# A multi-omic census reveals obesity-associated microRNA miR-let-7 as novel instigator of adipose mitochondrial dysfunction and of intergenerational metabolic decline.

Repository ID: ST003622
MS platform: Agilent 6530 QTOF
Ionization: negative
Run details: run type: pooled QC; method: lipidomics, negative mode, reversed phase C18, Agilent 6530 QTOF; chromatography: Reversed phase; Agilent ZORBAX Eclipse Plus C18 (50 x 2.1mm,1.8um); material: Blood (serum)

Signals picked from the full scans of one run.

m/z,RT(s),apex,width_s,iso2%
777.009,590,1.6e3,93,-
466.310,590,1.5e3,28,-
421.162,591,1.6e3,12,-
499.040,591,1.6e3,6,-
225.023,591,1.6e3,7,-
465.018,591,1.1e3,14,-
202.033,591,1.4e3,19,-
389.026,591,1.3e3,10,-
212.102,591,1.2e3,7,-
142.119,591,1.2e3,14,-
160.060,592,1.4e3,8,-
139.009,592,1.2e3,17,-
159.081,592,1.9e3,16,-
695.003,593,1.8e3,4,-
307.030,593,1.6e3,29,-
581.033,593,1.4e3,5,-
134.049,593,1.3e3,76,-
580.394,593,1.1e3,10,-
101.001,593,2.1e3,5,-
297.085,593,1.8e3,35,-
663.008,593,1.2e3,5,-
309.177,594,2.3e3,52,-
240.101,594,1.5e3,16,-
198.978,594,1.4e3,17,-
375.183,594,1.1e3,5,-
356.971,594,1.1e3,3,-
269.092,595,2.5e3,44,-
311.171,595,1.5e3,50,-
983.010,595,1.2e3,4,-
629.021,595,1.2e3,11,-
367.008,595,1.1e3,4,-
865.014,595,1.1e3,16,-
382.135,595,1.1e3,45,-
288.022,595,1.9e3,10,-
159.113,595,1.3e3,11,-
146.976,595,1.2e3,15,-
239.003,595,1.2e3,3,-
277.187,596,1.9e3,47,-
430.158,596,1.2e3,25,-
478.993,596,1.5e3,67,-
826.995,596,1.2e3,12,-
769.003,596,1.2e3,50,-
225.022,597,1.7e3,12,-
192.962,597,1.3e3,10,-
663.016,597,1.1e3,14,-
182.997,597,1.1e3,4,-
449.008,598,1.9e3,4,-
240.104,598,1.2e3,5,-
379.093,598,1.1e3,4,-
613.007,598,2.5e3,284,-
203.034,598,1.6e3,6,-
155.031,598,1.5e3,14,-
179.060,600,1.9e3,128,-
301.010,600,1.2e3,6,-
269.247,600,1.2e3,5,-
471.027,600,1.2e3,18,-
157.087,600,1.1e3,4,-
217.126,600,2.5e3,10,-
256.239,601,2.0e3,51,-
499.037,601,1.4e3,10,-
780.744,601,1.2e3,9,-
447.027,601,1.9e3,10,-
605.005,601,1.5e3,80,-
233.037,601,1.4e3,4,-
337.233,601,1.3e3,20,-
155.004,602,3.0e3,46,-
745.010,602,1.2e3,33,-
365.030,602,1.9e3,5,-
239.001,602,1.3e3,7,-
447.036,603,1.9e3,8,-
219.011,603,1.3e3,8,-
642.994,603,1.5e3,4,-
274.966,603,1.3e3,32,-
381.234,603,1.1e3,6,-
622.006,603,1.1e3,65,-
299.147,604,1.4e3,2,-
1020.901,604,1.1e3,4,-
288.016,604,1.9e3,7,-
277.185,604,1.8e3,9,-
523.003,604,1.6e3,13,-
212.099,604,1.1e3,4,-
581.029,605,1.3e3,9,-
1020.884,605,1.3e3,4,-
283.035,605,3.2e3,40,-
182.992,605,1.4e3,56,-
240.983,606,1.5e3,6,-
340.129,606,1.5e3,23,-
441.001,606,2.0e3,91,-
301.009,606,1.4e3,6,-
430.160,606,1.2e3,21,-
478.992,607,1.5e3,31,-
401.141,607,1.2e3,6,-
203.031,607,2.0e3,14,-
299.149,607,1.5e3,4,-
447.032,608,2.1e3,7,-
219.012,608,1.5e3,8,-
471.030,608,1.2e3,7,-
580.397,608,1.1e3,57,-
319.233,608,1.1e3,36,-
221.002,608,1.8e3,40,-
181.073,609,1.4e3,44,-
423.131,609,1.3e3,6,-
826.993,609,1.1e3,5,-
375.179,609,1.5e3,22,-
192.963,609,1.2e3,31,-
297.088,610,1.6e3,8,-
282.977,610,1.4e3,8,-
182.992,610,1.1e3,12,-
307.030,610,1.6e3,6,-
159.113,610,1.2e3,7,-
159.080,611,2.1e3,4,-
101.021,611,1.5e3,4,-
675.030,611,1.1e3,3,-
155.008,611,3.0e3,3,-
423.139,611,1.3e3,4,-
340.124,612,1.6e3,4,-
156.031,612,1.2e3,19,-
142.119,612,1.2e3,13,-
421.160,612,1.7e3,27,-
401.136,612,1.2e3,20,-
794.758,613,2.1e3,7,-
240.103,613,1.6e3,5,-
454.120,613,1.5e3,42,-
366.994,613,1.2e3,4,-
195.083,613,1.2e3,8,-
642.998,614,1.4e3,78,-
838.789,614,1.1e3,4,-
337.235,615,1.3e3,2,-
297.084,615,1.6e3,6,-
423.133,615,1.5e3,11,-
225.026,615,1.4e3,4,-
277.189,616,2.1e3,9,-
101.005,616,2.0e3,9,-
301.012,616,1.6e3,19,-
202.033,616,1.3e3,2,-
838.782,616,1.2e3,7,-
792.027,616,1.3e3,35,-
155.031,617,1.8e3,6,-
892.831,617,1.5e3,7,-
233.033,617,1.3e3,35,-
337.232,617,1.3e3,3,-
356.968,617,1.5e3,81,-
225.999,617,1.5e3,14,-
375.179,617,1.3e3,5,-
239.002,618,1.6e3,15,-
282.254,618,1.6e3,73,-
288.016,618,1.8e3,9,-
397.228,618,1.2e3,47,-
383.176,619,1.5e3,73,-
520.971,619,1.7e3,44,-
403.121,619,1.3e3,20,-
234.979,619,1.2e3,6,-
319.233,619,1.1e3,9,-
629.020,619,1.1e3,16,-
325.183,620,1.3e3,7,-
195.087,620,1.2e3,7,-
363.251,620,1.1e3,11,-
203.032,621,1.8e3,11,-
146.974,621,1.3e3,15,-
226.002,621,1.1e3,5,-
221.002,622,1.8e3,17,-
197.966,622,1.7e3,58,-
151.002,622,1.3e3,35,-
303.003,622,1.3e3,37,-
401.140,622,1.2e3,20,-
663.017,622,1.1e3,19,-
101.007,623,2.2e3,4,-
467.306,623,1.2e3,47,-
449.004,623,2.3e3,53,-
174.005,624,1.6e3,82,-
367.003,624,1.5e3,4,-
554.011,624,1.1e3,18,-
307.031,625,1.9e3,30,-
169.065,625,1.3e3,14,-
292.028,625,1.1e3,4,-
182.991,625,1.2e3,12,-
284.990,625,1.1e3,3,-
687.007,626,1.5e3,31,-
269.249,626,1.4e3,11,-
581.029,626,1.3e3,5,-
239.005,626,1.2e3,4,-
447.031,626,2.3e3,17,-
523.006,626,1.7e3,24,-
203.032,626,1.5e3,6,-
160.061,626,1.3e3,4,-
423.130,628,1.7e3,4,-
955.023,628,1.4e3,92,-
274.966,628,1.4e3,35,-
375.182,628,1.3e3,22,-
146.973,628,1.2e3,3,-
202.033,629,1.4e3,22,-
695.008,629,2.2e3,38,-
159.081,629,1.9e3,19,-
848.983,629,1.1e3,79,-
181.073,629,1.1e3,5,-
906.853,630,1.3e3,9,-
225.999,630,1.3e3,13,-
396.989,630,1.1e3,35,-
234.978,630,1.2e3,12,-
233.031,630,1.1e3,2,-
